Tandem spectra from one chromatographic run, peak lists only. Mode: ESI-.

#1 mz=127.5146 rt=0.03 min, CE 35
(67.031,12.50); (82.030,13.09); (84.045,100.00); (125.873,37.92)

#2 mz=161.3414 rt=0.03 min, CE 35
(57.034,47.77); (59.014,100.00); (73.029,55.69); (99.045,79.76); (101.024,37.46); (125.873,38.74); (143.865,39.45); (147.963,42.77)

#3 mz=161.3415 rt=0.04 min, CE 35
(59.014,36.09); (99.045,36.71); (101.024,28.65); (125.873,100.00); (143.864,26.95)

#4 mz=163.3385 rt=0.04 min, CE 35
(118.992,71.47); (119.050,100.00); (120.045,91.38); (125.873,95.19); (127.870,96.03); (136.040,92.37)

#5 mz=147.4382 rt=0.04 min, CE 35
(56.943,3.70); (58.959,46.63); (59.014,6.06); (59.959,1.77); (75.009,1.83); (85.029,2.43); (100.933,5.70); (102.948,100.00); (103.949,1.77); (129.019,1.84)

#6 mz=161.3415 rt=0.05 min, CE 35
(59.014,45.94); (73.029,33.84); (99.045,36.06); (125.873,100.00)

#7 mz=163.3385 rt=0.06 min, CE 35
(120.045,81.64); (127.870,44.21); (136.040,100.00); (159.183,58.21)

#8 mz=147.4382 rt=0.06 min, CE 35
(56.943,3.06); (58.959,51.07); (59.014,7.31); (85.029,2.95); (89.024,1.84); (99.008,2.26); (100.933,6.27); (102.948,100.00); (103.949,2.19); (129.019,1.93)

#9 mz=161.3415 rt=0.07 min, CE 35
(57.035,55.12); (59.014,86.25); (68.993,49.51); (73.029,49.66); (99.045,59.53); (100.886,52.95); (125.873,100.00)

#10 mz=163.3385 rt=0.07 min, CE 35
(119.050,52.19); (120.045,94.73); (127.870,65.22); (136.040,100.00)

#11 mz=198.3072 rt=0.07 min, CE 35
(74.025,2.81); (155.107,2.57); (160.842,37.88); (162.839,100.00); (163.839,1.89)

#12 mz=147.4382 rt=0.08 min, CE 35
(56.943,4.49); (57.034,2.34); (58.959,53.76); (59.014,9.66); (75.009,2.38); (85.029,3.31); (87.008,2.45); (100.933,4.95); (102.948,100.00); (129.019,2.68)

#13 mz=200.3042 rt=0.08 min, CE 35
(57.034,3.44); (87.045,6.23); (113.060,3.83); (139.113,4.55); (155.107,3.27); (158.118,4.27); (162.839,100.00); (163.840,1.68); (164.836,84.67); (165.836,1.95)

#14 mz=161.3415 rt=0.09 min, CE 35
(56.893,45.66); (58.911,49.45); (59.014,75.88); (99.045,74.91); (125.873,100.00)

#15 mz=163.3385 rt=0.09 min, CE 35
(119.050,59.11); (120.045,100.00); (127.870,94.18); (136.040,86.14)

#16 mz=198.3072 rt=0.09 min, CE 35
(74.025,3.04); (137.097,1.31); (155.107,1.92); (160.842,39.05); (162.839,100.00); (163.839,1.83)

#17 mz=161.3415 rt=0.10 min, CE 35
(54.040,41.96); (59.014,48.14); (73.029,50.93); (99.045,61.70); (118.030,47.43); (125.873,100.00)

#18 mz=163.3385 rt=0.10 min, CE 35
(119.050,63.70); (120.045,100.00); (127.870,79.73); (136.040,59.57)

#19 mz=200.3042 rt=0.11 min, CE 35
(57.034,2.35); (87.045,3.73); (113.061,2.86); (139.112,4.77); (142.049,1.60); (155.108,2.42); (158.118,4.08); (162.839,100.00); (164.836,92.04); (165.836,1.90)

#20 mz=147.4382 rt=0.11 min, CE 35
(56.943,2.95); (58.959,51.17); (59.014,10.43); (85.029,4.03); (87.008,2.60); (99.008,3.29); (100.933,4.96); (102.948,100.00); (103.949,3.08); (129.019,3.32)

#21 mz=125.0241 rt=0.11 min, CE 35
(41.015,46.78); (41.999,100.00); (55.030,13.75); (95.968,1.38); (98.036,3.19)

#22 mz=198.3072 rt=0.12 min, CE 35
(74.024,1.51); (137.097,1.41); (155.107,1.28); (160.842,36.84); (162.839,100.00); (163.839,2.09)

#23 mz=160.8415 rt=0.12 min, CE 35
(42.003,0.79); (58.921,0.82); (59.014,1.67); (96.112,1.01); (99.045,1.59); (101.959,0.80); (125.873,2.69); (160.842,100.00)

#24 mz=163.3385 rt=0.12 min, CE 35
(120.045,80.60); (127.870,100.00); (136.040,58.56)

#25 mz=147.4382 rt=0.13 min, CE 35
(56.943,2.52); (58.959,51.22); (59.014,11.33); (75.008,3.21); (85.029,4.02); (87.009,2.64); (99.009,3.23); (100.933,5.50); (102.948,100.00); (129.019,3.00)

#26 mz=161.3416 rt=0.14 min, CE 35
(52.940,31.87); (57.034,36.85); (59.014,49.82); (85.029,42.60); (99.045,99.09); (101.024,30.55); (115.156,30.66); (125.873,100.00); (128.075,31.35)

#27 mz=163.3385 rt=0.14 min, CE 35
(119.050,58.75); (120.045,100.00); (127.870,56.63); (136.040,84.57); (159.190,37.19); (159.815,34.28)

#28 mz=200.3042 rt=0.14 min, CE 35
(59.014,1.61); (87.045,3.14); (113.060,1.83); (139.113,2.91); (158.118,2.26); (159.146,1.50); (162.839,100.00); (163.839,1.44); (164.836,83.32); (165.836,2.16)

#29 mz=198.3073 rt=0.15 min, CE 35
(74.025,1.45); (155.107,1.34); (160.842,38.45); (161.841,1.12); (162.839,100.00); (163.839,1.60)

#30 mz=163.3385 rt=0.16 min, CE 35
(92.051,61.17); (119.050,83.20); (120.045,100.00); (127.870,72.59); (136.040,73.13)

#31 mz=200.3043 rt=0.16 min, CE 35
(87.045,2.51); (110.969,1.04); (113.060,1.59); (139.113,1.30); (158.118,3.23); (162.839,100.00); (163.839,2.75); (164.836,89.92); (165.836,2.68)

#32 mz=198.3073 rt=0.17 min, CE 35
(74.025,1.48); (137.097,1.07); (155.108,1.37); (160.842,34.71); (162.839,100.00); (163.839,1.93)

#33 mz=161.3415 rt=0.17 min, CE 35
(57.034,36.13); (59.014,37.39); (61.034,27.77); (73.029,38.84); (82.071,29.47); (99.045,54.44); (101.025,27.91); (125.873,100.00); (159.115,27.20); (159.181,34.00)

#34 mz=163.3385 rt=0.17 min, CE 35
(119.050,47.84); (120.045,100.00); (127.870,87.78); (136.040,99.41); (138.884,33.53)

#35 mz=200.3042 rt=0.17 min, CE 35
(59.014,1.23); (87.045,1.31); (87.964,1.01); (113.060,1.19); (139.112,1.86); (158.118,2.55); (162.839,100.00); (163.839,2.72); (164.836,91.53); (165.836,2.28)

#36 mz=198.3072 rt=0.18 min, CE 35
(74.025,1.76); (137.097,1.22); (155.107,1.67); (160.842,38.71); (161.842,1.17); (162.839,100.00); (163.839,1.36)

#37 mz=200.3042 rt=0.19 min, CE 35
(57.034,1.22); (87.045,2.38); (113.061,1.62); (139.112,2.01); (158.118,1.22); (159.062,1.17); (162.839,100.00); (163.839,1.98); (164.836,88.58); (165.836,1.81)

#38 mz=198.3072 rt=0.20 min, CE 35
(74.025,1.87); (155.107,1.38); (160.842,37.00); (161.842,1.02); (162.839,100.00); (163.839,2.27)

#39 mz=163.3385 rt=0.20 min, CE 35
(56.963,18.35); (57.989,22.37); (92.050,17.25); (118.992,24.43); (119.050,48.65); (120.045,100.00); (125.873,48.98); (127.870,63.02); (136.040,32.82); (152.910,18.49)

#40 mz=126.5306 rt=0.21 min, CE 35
(41.015,45.09); (41.999,100.00); (55.019,1.98); (55.030,13.62); (57.082,1.54); (78.926,1.23); (82.030,2.04); (83.014,1.79); (98.036,4.73); (112.931,1.42)

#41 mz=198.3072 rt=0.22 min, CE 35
(74.024,1.48); (160.842,35.94); (162.839,100.00); (163.839,1.69)

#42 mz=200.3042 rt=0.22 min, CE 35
(87.045,1.67); (158.118,1.60); (159.188,1.16); (162.839,100.00); (163.839,1.80); (164.173,1.01); (164.836,87.01); (165.836,1.07); (193.007,1.13)

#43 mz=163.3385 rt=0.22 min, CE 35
(91.055,18.66); (118.030,19.50); (118.992,28.45); (119.050,49.53); (120.045,79.31); (125.873,46.73); (127.870,100.00); (136.040,49.07); (140.073,18.12); (151.858,18.17)

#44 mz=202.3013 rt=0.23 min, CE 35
(59.014,1.71); (73.011,1.65); (164.836,100.00); (165.836,2.07); (166.833,31.62)

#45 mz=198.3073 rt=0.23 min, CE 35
(160.842,31.21); (162.839,100.00); (163.839,1.61)

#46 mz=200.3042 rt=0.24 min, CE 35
(59.014,1.19); (87.045,1.56); (113.060,2.13); (139.112,1.75); (155.107,1.03); (158.118,1.37); (162.839,100.00); (163.840,1.15); (164.836,87.62); (165.836,1.70)

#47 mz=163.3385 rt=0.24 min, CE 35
(82.997,17.68); (93.034,18.76); (105.012,18.21); (118.029,24.83); (118.992,20.27); (119.050,69.04); (120.045,96.63); (125.873,54.15); (127.870,100.00); (136.040,65.30)

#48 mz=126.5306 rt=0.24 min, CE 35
(41.014,44.39); (41.998,100.00); (55.019,2.20); (55.030,14.23); (69.009,1.32); (71.014,1.31); (82.030,1.88); (83.014,1.44); (84.009,1.26); (98.036,4.00)

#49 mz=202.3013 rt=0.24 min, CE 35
(59.014,1.48); (73.012,1.38); (164.836,100.00); (165.836,2.25); (166.833,32.01)

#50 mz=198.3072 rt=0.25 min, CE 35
(74.025,1.94); (155.107,1.53); (160.842,37.67); (162.839,100.00); (163.839,2.17)

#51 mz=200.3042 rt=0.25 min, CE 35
(87.045,1.43); (103.008,1.08); (113.060,1.37); (139.113,1.97); (158.118,2.04); (162.839,100.00); (163.839,1.81); (164.836,90.95); (165.019,1.12); (165.836,2.54)

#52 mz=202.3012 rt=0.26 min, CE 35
(59.014,1.17); (140.116,1.16); (164.836,100.00); (165.836,1.94); (166.833,30.66)

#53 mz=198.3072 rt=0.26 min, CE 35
(160.842,35.12); (162.839,100.00); (163.839,2.07)

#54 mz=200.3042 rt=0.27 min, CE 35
(59.045,1.16); (87.045,1.41); (139.113,2.05); (155.108,1.17); (157.123,1.17); (158.118,2.14); (162.839,100.00); (164.836,92.16); (165.836,1.23); (189.094,1.14)

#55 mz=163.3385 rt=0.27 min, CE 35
(83.097,13.56); (90.987,16.63); (93.034,25.01); (118.030,27.01); (118.992,35.10); (119.050,50.32); (120.045,100.00); (125.873,66.51); (127.870,91.79); (136.040,60.12)

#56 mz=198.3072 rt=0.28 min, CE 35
(74.024,1.55); (160.842,35.44); (162.839,100.00); (163.839,1.98)

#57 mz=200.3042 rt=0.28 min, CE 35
(52.010,1.09); (88.065,1.21); (113.060,1.09); (131.130,1.06); (158.118,1.30); (162.839,100.00); (163.839,1.50); (164.836,86.87); (165.836,2.81)

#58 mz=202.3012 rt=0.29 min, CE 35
(59.014,1.15); (73.011,2.04); (164.836,100.00); (165.836,1.55); (166.833,30.08)

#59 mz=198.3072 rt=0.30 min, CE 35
(74.024,1.61); (155.107,1.73); (160.842,39.21); (162.839,100.00); (163.839,1.67)

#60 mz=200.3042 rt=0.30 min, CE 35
(52.045,1.19); (87.045,1.58); (93.037,1.12); (139.112,1.82); (162.839,100.00); (163.839,1.64); (164.836,89.60); (165.836,1.69)

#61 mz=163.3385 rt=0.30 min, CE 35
(93.034,29.28); (118.030,23.45); (118.992,23.01); (119.050,83.11); (120.045,87.64); (125.873,54.84); (127.870,100.00); (136.040,68.57)

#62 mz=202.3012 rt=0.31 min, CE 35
(59.014,1.16); (73.011,1.68); (164.836,100.00); (165.836,1.51); (166.833,29.79)

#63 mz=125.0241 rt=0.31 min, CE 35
(41.015,45.34); (41.998,100.00); (55.019,2.14); (55.030,15.03); (71.014,1.56); (78.086,1.23); (83.050,1.64); (98.036,3.90)

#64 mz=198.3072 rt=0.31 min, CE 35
(160.842,34.16); (162.839,100.00)

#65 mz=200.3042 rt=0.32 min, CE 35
(55.975,1.11); (87.045,1.84); (139.112,1.91); (139.843,1.16); (158.119,1.64); (162.839,100.00); (163.839,1.40); (164.836,95.00); (165.836,1.90)

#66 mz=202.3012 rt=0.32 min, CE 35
(59.014,1.18); (73.012,1.36); (164.836,100.00); (165.836,1.29); (166.833,30.71)

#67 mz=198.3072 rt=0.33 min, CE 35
(74.025,1.36); (160.842,35.80); (162.839,100.00)

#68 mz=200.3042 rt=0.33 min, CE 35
(47.946,1.27); (57.034,1.22); (87.045,1.42); (139.112,1.44); (158.118,1.71); (162.839,100.00); (163.839,1.76); (164.836,92.51); (165.836,1.35); (179.999,1.08)

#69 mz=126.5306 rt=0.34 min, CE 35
(41.014,41.73); (41.999,100.00); (55.030,16.26); (63.026,1.17); (71.014,1.40); (74.042,1.25); (83.014,1.49); (83.050,1.30); (98.036,4.60); (110.049,1.47)

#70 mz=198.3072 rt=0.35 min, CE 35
(160.842,35.60); (162.839,100.00); (163.839,2.19)

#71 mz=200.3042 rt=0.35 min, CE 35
(87.045,2.27); (139.112,1.21); (155.107,1.24); (158.118,1.72); (158.923,1.07); (162.839,100.00); (163.839,1.98); (164.836,90.02); (165.836,2.45)

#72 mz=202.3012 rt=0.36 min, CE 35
(59.014,1.61); (73.012,1.65); (164.836,100.00); (165.836,1.99); (166.833,31.93)

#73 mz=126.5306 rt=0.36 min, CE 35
(41.015,46.00); (41.999,100.00); (55.019,3.28); (55.030,13.92); (59.961,1.44); (98.036,3.32)

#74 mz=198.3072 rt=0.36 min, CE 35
(74.025,1.26); (160.842,41.41); (162.839,100.00); (163.839,2.18)

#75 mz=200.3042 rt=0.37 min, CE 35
(76.968,1.11); (87.045,2.45); (112.083,1.07); (113.061,1.56); (139.112,1.40); (158.118,3.51); (162.839,100.00); (163.839,3.09); (164.836,88.69); (165.836,1.43)

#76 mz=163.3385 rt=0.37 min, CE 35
(67.086,14.50); (93.034,19.96); (118.030,17.74); (118.992,33.51); (119.050,47.10); (120.045,100.00); (125.873,40.47); (127.870,78.84); (136.040,59.26); (145.121,14.87)

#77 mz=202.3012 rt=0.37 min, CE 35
(59.014,1.14); (73.012,1.75); (127.870,1.14); (164.836,100.00); (165.836,1.53); (166.833,31.64)

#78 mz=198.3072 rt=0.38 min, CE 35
(160.842,33.44); (161.842,1.19); (162.839,100.00); (163.839,1.99)

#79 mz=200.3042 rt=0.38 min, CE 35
(57.034,1.38); (71.925,1.33); (92.018,1.21); (139.113,1.33); (146.119,1.08); (162.839,100.00); (163.839,1.75); (164.836,89.26); (165.836,1.99)

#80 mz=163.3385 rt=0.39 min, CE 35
(92.050,17.75); (108.942,12.02); (115.941,12.65); (118.992,19.68); (119.050,54.74); (120.045,69.84); (122.971,11.47); (125.873,39.66); (127.870,100.00); (136.040,56.18)

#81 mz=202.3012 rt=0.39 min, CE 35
(59.014,1.88); (73.012,1.50); (127.870,1.32); (164.836,100.00); (165.836,2.07); (166.833,29.93)

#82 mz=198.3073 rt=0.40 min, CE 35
(74.025,1.61); (155.107,1.30); (160.842,37.47); (162.839,100.00); (163.839,1.80)

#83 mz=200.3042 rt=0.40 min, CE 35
(87.045,2.09); (129.174,1.39); (139.112,1.44); (158.118,1.81); (162.839,100.00); (163.839,1.64); (164.836,85.93); (165.835,1.58)

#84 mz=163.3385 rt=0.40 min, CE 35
(59.014,18.86); (71.059,12.48); (74.007,13.36); (118.029,13.18); (118.992,18.17); (119.050,51.53); (120.045,100.00); (125.873,43.86); (127.870,89.94); (136.040,76.26)

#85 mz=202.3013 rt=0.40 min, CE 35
(59.014,1.07); (73.012,2.13); (140.116,1.39); (164.836,100.00); (165.836,2.40); (166.833,33.54)

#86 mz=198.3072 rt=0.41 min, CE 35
(160.842,43.45); (162.839,100.00); (163.839,2.08)

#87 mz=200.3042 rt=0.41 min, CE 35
(87.045,1.36); (127.897,1.17); (139.112,1.70); (158.118,1.34); (162.839,100.00); (163.839,2.92); (164.836,93.69); (165.836,1.48)

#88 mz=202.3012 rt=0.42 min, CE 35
(59.014,1.47); (73.011,1.19); (164.836,100.00); (165.836,2.35); (166.833,28.81)

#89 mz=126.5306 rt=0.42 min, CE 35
(41.015,42.98); (41.999,100.00); (55.030,12.82); (83.014,2.08); (83.050,1.16); (98.036,4.11); (99.009,1.58); (112.016,1.36); (123.015,1.01)

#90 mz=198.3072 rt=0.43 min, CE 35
(74.025,1.44); (155.107,1.03); (160.842,38.53); (162.839,100.00); (163.839,2.86)

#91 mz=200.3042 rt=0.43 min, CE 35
(64.902,1.01); (87.045,1.32); (155.107,1.37); (158.118,1.56); (162.839,100.00); (163.839,2.07); (164.836,90.14); (165.836,2.86); (169.927,1.15)

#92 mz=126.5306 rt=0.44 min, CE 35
(41.015,44.17); (41.999,100.00); (55.019,3.01); (55.030,15.28); (80.902,1.13); (82.030,1.52); (98.036,3.37)

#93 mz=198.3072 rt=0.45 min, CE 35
(74.024,1.72); (160.842,35.66); (162.839,100.00); (163.839,1.94)

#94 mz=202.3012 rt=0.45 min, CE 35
(59.014,1.40); (87.045,1.13); (164.836,100.00); (165.836,1.66); (166.833,32.89)

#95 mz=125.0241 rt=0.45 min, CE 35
(41.015,44.12); (41.999,100.00); (55.019,3.36); (55.030,14.65); (83.013,2.30); (98.036,3.73); (103.964,1.15); (104.914,1.13); (119.110,1.13)

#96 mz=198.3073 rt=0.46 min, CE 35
(74.024,1.59); (160.842,36.98); (162.839,100.00); (163.838,1.72)

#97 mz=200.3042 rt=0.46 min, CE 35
(57.034,1.11); (87.045,1.30); (113.060,1.08); (139.113,1.05); (158.118,1.99); (159.194,1.32); (162.839,100.00); (163.839,2.21); (164.836,85.69); (165.836,1.55)

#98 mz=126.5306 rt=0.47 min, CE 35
(41.015,40.83); (41.998,100.00); (55.019,2.09); (55.030,14.84); (56.991,1.02); (82.029,1.23); (98.036,4.16); (98.133,1.16); (99.008,1.73); (112.016,1.45)

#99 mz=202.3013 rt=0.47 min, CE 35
(59.014,1.31); (73.011,1.40); (164.836,100.00); (165.836,2.47); (166.833,30.10)

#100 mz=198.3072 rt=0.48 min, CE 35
(53.015,1.04); (149.127,1.06); (155.107,1.53); (160.842,39.63); (162.839,100.00); (163.839,1.84)

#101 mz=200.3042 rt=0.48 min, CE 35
(158.118,2.10); (162.839,100.00); (164.836,86.93); (165.837,1.78)

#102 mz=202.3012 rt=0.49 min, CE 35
(59.014,1.35); (73.012,1.29); (127.870,1.38); (164.836,100.00); (165.836,1.92); (166.833,30.62); (167.834,1.02)

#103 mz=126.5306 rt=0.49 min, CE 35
(41.015,42.56); (41.999,100.00); (55.019,1.99); (55.030,14.56); (82.029,1.56); (83.014,1.73); (83.050,1.09); (91.103,1.10); (98.036,4.10); (99.008,1.20)

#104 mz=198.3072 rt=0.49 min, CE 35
(74.024,1.15); (160.842,36.99); (162.839,100.00); (163.839,2.34)

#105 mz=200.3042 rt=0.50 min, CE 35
(64.986,1.40); (87.045,1.75); (139.113,1.81); (154.806,1.21); (155.107,1.36); (158.118,1.47); (162.839,100.00); (163.839,1.63); (164.836,94.05); (165.836,1.91)

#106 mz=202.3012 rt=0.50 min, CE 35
(73.012,1.63); (127.870,1.26); (164.836,100.00); (165.836,2.06); (166.833,32.06)

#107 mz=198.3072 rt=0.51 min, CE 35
(74.025,1.65); (160.842,38.29); (161.842,1.27); (162.839,100.00); (163.839,1.57)

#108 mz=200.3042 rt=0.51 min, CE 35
(49.076,1.16); (86.897,1.14); (87.045,2.01); (113.060,1.07); (122.130,1.18); (158.119,1.31); (162.839,100.00); (163.839,2.43); (164.836,89.47)

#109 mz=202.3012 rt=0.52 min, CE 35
(59.014,1.02); (73.012,1.47); (164.836,100.00); (165.836,1.91); (166.833,29.27)

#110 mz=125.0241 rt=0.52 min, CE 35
(41.014,48.71); (41.999,100.00); (55.030,13.68); (83.014,2.29); (83.109,1.05); (84.009,1.08); (98.036,4.17)

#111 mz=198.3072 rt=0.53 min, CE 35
(74.025,1.27); (160.842,37.97); (162.839,100.00); (163.839,1.82)

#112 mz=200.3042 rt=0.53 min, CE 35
(57.069,1.24); (87.045,1.80); (158.118,1.83); (162.839,100.00); (163.839,2.37); (164.836,87.79); (165.836,2.11); (187.194,1.41)

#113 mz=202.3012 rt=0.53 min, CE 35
(59.014,1.47); (73.012,1.33); (127.870,1.30); (164.836,100.00); (165.836,1.60); (166.833,33.52)

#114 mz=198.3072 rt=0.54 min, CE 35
(160.842,37.75); (162.839,100.00); (163.839,2.32)

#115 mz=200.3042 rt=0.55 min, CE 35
(87.045,2.16); (89.060,1.30); (110.970,1.53); (113.060,1.14); (120.841,1.11); (162.839,100.00); (163.839,2.19); (164.836,93.30); (165.836,1.88); (165.976,1.09)

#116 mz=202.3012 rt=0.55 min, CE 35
(59.014,1.35); (73.012,1.04); (164.836,100.00); (165.836,2.46); (166.833,30.20)

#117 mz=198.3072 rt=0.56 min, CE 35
(160.842,38.13); (162.839,100.00); (163.839,1.96)

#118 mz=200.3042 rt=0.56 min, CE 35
(87.045,2.08); (139.112,1.37); (162.839,100.00); (163.839,2.89); (164.836,94.22); (165.836,2.14); (175.128,1.07); (183.967,1.10)

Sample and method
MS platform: Thermo Orbitrap Exploris 480
Study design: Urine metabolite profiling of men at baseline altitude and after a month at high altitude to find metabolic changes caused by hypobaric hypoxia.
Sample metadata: run type: pooled QC; sample source: Solvent Mixture; chromatography: Reversed phase; ACQUITY UPLC HSS C18 (100 x 2.1mm,1.8um); material: Urine
Dataset: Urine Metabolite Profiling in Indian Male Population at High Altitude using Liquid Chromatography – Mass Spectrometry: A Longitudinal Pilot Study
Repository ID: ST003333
